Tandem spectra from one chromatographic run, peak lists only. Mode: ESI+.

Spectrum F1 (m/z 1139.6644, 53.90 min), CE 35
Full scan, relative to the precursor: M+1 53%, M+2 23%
BEGIN PEAKS
1081.5463=1.00
1121.5583=0.39
END PEAKS

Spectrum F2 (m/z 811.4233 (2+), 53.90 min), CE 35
BEGIN PEAKS
666.2613=0.16
680.2370=0.48
681.0091=0.18
722.9970=0.17
728.5383=0.05
736.7615=1.00
737.4697=0.32
788.5005=0.25
793.6915=0.11
1066.4741=0.08
1164.4918=0.09
1165.5332=0.18
1166.5498=0.06
1222.4788=0.07
END PEAKS

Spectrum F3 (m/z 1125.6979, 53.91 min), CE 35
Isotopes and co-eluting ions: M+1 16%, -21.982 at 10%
BEGIN PEAKS
996.6152=0.07
1066.6003=0.43
1067.6248=1.00
1106.7852=0.08
1107.6328=0.25
END PEAKS

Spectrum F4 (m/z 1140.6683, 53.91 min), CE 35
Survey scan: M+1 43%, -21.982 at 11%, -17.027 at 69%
BEGIN PEAKS
1081.5786=1.00
1082.5815=0.74
1121.5835=0.38
1122.5708=0.31
END PEAKS

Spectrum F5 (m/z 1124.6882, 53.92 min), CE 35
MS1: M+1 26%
BEGIN PEAKS
995.5444=0.05
1066.5066=1.00
1096.5637=0.04
1106.6149=0.25
END PEAKS

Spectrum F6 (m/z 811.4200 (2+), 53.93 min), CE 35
BEGIN PEAKS
666.2592=0.13
666.9621=0.05
680.2077=0.53
680.9855=0.16
723.0009=0.14
728.2337=0.08
736.7820=1.00
737.4797=0.32
788.5236=0.23
793.8986=0.10
802.0428=0.05
1066.5317=0.07
1164.6455=0.08
1165.5273=0.16
1166.5292=0.08
1222.5834=0.07
END PEAKS

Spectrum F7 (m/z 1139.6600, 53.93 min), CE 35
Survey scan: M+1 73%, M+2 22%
BEGIN PEAKS
1010.4976=0.05
1081.5707=1.00
1121.5304=0.40
END PEAKS

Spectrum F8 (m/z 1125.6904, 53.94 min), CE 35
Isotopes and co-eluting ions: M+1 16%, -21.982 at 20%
BEGIN PEAKS
995.6216=0.07
996.6498=0.05
1066.6016=1.00
1067.6340=0.72
1106.6123=0.21
1107.6464=0.17
END PEAKS

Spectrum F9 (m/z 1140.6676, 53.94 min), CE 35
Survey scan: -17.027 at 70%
BEGIN PEAKS
1010.5732=0.05
1081.5730=1.00
1082.5706=0.93
1121.5793=0.38
1122.5718=0.37
END PEAKS

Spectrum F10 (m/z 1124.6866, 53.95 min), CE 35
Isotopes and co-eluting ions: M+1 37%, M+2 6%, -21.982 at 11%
BEGIN PEAKS
995.5355=0.07
1065.7816=0.36
1066.6293=1.00
1067.5552=0.04
1105.6077=0.05
1106.6323=0.27
END PEAKS

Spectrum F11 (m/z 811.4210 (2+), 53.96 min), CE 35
BEGIN PEAKS
666.1870=0.13
666.9277=0.04
680.2722=0.47
681.0546=0.11
722.7816=0.11
736.3580=0.13
736.9998=1.00
737.9434=0.05
788.4279=0.21
793.9819=0.04
995.4686=0.05
1065.5615=0.05
1066.5295=0.07
1164.5040=0.06
1165.4369=0.18
1166.4019=0.06
1222.5471=0.08
END PEAKS

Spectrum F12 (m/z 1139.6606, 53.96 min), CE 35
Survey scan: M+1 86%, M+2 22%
BEGIN PEAKS
1081.5763=1.00
1121.5664=0.39
END PEAKS

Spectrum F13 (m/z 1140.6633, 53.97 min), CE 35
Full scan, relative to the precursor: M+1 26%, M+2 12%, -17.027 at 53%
BEGIN PEAKS
1010.5219=0.05
1081.5493=1.00
1082.5818=0.80
1121.5786=0.39
1122.5656=0.34
END PEAKS

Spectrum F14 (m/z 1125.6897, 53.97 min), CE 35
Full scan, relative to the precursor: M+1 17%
BEGIN PEAKS
995.6134=0.07
996.6443=0.04
1066.0582=0.21
1066.6980=1.00
1067.6082=0.70
1106.5974=0.27
1107.6018=0.19
END PEAKS

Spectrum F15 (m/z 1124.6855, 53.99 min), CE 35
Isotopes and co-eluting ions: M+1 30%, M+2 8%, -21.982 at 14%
BEGIN PEAKS
995.5704=0.06
1065.5833=0.19
1066.5911=1.00
1105.8599=0.05
1106.6489=0.24
END PEAKS

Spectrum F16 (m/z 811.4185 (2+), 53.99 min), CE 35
BEGIN PEAKS
666.3684=0.10
680.4113=0.52
723.0132=0.14
736.3525=0.09
736.9687=1.00
788.3345=0.16
788.9992=0.07
793.7565=0.08
1066.5928=0.06
1164.4513=0.07
1165.5151=0.18
1222.5867=0.06
END PEAKS

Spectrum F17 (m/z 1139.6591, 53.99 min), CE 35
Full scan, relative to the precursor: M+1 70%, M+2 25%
BEGIN PEAKS
1081.5125=1.00
1082.5491=0.04
1121.5975=0.39
END PEAKS

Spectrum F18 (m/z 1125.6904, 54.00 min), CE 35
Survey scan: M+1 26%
BEGIN PEAKS
995.6145=0.08
996.5580=0.05
1066.5569=1.00
1067.5940=0.88
1106.5653=0.24
1107.6086=0.23
END PEAKS

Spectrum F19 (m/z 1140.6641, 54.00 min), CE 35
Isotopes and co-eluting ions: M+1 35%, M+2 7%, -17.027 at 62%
BEGIN PEAKS
1011.5686=0.05
1081.5719=0.48
1082.5646=1.00
1121.5745=0.19
1122.5752=0.39
END PEAKS

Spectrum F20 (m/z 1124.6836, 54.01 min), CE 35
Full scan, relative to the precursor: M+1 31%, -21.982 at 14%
BEGIN PEAKS
995.6672=0.08
1038.6086=0.05
1065.9210=0.23
1066.6190=1.00
1067.6223=0.05
1096.5778=0.04
1106.5974=0.29
END PEAKS

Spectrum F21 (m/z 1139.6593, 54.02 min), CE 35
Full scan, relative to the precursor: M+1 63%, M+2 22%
BEGIN PEAKS
1081.5643=1.00
1121.5773=0.37
END PEAKS

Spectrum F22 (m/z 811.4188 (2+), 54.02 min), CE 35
BEGIN PEAKS
666.3395=0.17
680.2298=0.54
680.9927=0.15
722.8156=0.16
723.5192=0.05
728.5623=0.05
736.7732=1.00
737.4802=0.35
788.3290=0.20
789.0707=0.07
793.3899=0.05
794.0158=0.08
995.4238=0.05
1065.4692=0.07
1066.4152=0.09
1164.4337=0.10
1165.5283=0.22
1166.5103=0.07
1222.5016=0.08
1223.5942=0.04
END PEAKS

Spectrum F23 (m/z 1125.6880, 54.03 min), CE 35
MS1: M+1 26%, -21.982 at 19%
BEGIN PEAKS
995.5833=0.06
996.6016=0.05
1066.5819=1.00
1067.6116=0.67
1106.5768=0.20
1107.6133=0.19
END PEAKS

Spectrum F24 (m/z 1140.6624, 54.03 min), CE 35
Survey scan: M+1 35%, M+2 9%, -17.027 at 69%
BEGIN PEAKS
1081.7816=0.36
1082.6200=1.00
1121.8091=0.09
1122.5825=0.45
END PEAKS

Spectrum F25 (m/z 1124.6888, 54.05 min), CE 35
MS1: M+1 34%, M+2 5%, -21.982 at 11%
BEGIN PEAKS
995.7539=0.07
1065.7635=0.18
1066.5931=1.00
1106.5408=0.30
END PEAKS

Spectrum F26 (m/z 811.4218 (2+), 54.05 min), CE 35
BEGIN PEAKS
666.2151=0.16
666.9896=0.05
679.8325=0.10
680.5019=0.55
722.8241=0.15
723.6744=0.06
728.5023=0.05
736.7949=1.00
737.4628=0.33
788.7042=0.26
793.6824=0.15
1065.4104=0.05
1066.5226=0.06
1164.4929=0.08
1165.5087=0.22
1166.5691=0.07
1222.5005=0.07
END PEAKS

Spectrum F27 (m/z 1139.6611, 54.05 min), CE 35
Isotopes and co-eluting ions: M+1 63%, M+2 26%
BEGIN PEAKS
1010.6010=0.04
1081.5569=1.00
1121.5521=0.38
END PEAKS

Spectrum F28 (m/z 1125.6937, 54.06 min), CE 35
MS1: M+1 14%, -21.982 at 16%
BEGIN PEAKS
995.6318=0.05
996.5676=0.05
1065.8558=0.05
1066.6414=0.38
1067.5940=1.00
1106.7484=0.10
1107.6613=0.25
END PEAKS

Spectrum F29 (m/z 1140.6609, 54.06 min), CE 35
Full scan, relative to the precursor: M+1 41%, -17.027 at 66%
BEGIN PEAKS
1011.4991=0.04
1081.5439=0.96
1082.6042=1.00
1121.6311=0.34
1122.5873=0.44
END PEAKS

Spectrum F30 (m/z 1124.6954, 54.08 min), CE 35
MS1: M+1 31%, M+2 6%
BEGIN PEAKS
995.5818=0.07
1038.6592=0.04
1065.7397=0.11
1066.6301=1.00
1106.5448=0.27
END PEAKS

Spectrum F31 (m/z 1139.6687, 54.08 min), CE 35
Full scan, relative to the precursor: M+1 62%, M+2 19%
BEGIN PEAKS
1081.5468=1.00
1121.5239=0.37
END PEAKS

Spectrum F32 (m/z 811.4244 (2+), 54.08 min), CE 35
BEGIN PEAKS
666.1006=0.12
666.8973=0.05
680.3016=0.48
681.1707=0.10
722.9976=0.15
728.3217=0.04
736.7346=1.00
737.5015=0.35
788.3538=0.17
789.0053=0.08
793.5187=0.13
1065.5723=0.05
1066.4523=0.07
1164.5530=0.07
1165.5410=0.19
1166.5275=0.07
1222.5725=0.09
END PEAKS

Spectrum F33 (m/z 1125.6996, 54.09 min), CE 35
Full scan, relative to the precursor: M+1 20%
BEGIN PEAKS
995.5745=0.08
996.5741=0.07
1065.6609=0.08
1066.6243=0.83
1067.5950=1.00
1106.5865=0.21
1107.6056=0.28
END PEAKS

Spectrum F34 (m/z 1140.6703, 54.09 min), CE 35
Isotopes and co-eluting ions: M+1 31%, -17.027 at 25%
BEGIN PEAKS
1010.4021=0.05
1081.5500=0.95
1082.5792=1.00
1121.5771=0.36
1122.5812=0.40
END PEAKS

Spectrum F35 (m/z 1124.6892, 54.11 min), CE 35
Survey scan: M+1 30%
BEGIN PEAKS
995.6379=0.07
1065.7192=0.44
1066.6462=1.00
1105.7441=0.09
1106.6404=0.23
END PEAKS

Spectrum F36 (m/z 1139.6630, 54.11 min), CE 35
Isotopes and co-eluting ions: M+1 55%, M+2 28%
BEGIN PEAKS
1010.5476=0.05
1081.5682=1.00
1082.4658=0.04
1121.5531=0.39
END PEAKS

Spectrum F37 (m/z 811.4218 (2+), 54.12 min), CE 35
BEGIN PEAKS
666.2151=0.09
666.9511=0.05
680.2397=0.47
680.9854=0.17
722.8264=0.10
736.4673=0.27
737.0744=1.00
788.2970=0.15
789.0296=0.08
793.6558=0.09
1066.4622=0.08
1164.5266=0.07
1165.5100=0.19
1166.5616=0.05
1222.5416=0.07
END PEAKS

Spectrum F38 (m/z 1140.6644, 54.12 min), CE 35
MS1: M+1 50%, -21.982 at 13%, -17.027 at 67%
BEGIN PEAKS
1010.4924=0.05
1081.5842=1.00
1082.5808=0.90
1121.6305=0.39
1122.5582=0.39
END PEAKS

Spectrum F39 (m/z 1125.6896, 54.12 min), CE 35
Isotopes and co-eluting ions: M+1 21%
BEGIN PEAKS
995.6896=0.07
996.7480=0.08
1039.5818=0.05
1066.0765=0.20
1066.8114=0.85
1067.6567=1.00
1097.6006=0.04
1106.5983=0.18
1107.5886=0.32
END PEAKS

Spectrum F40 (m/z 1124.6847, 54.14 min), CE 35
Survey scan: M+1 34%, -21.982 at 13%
BEGIN PEAKS
995.5825=0.06
1066.5094=1.00
1106.5953=0.25
END PEAKS

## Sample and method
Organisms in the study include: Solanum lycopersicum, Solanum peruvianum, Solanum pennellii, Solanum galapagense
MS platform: LTQ-FT (Thermo Fisher Scientific)
Sample: tissue: fruit; organism: Solanum peruvianum; cultivar: LA0372
Study: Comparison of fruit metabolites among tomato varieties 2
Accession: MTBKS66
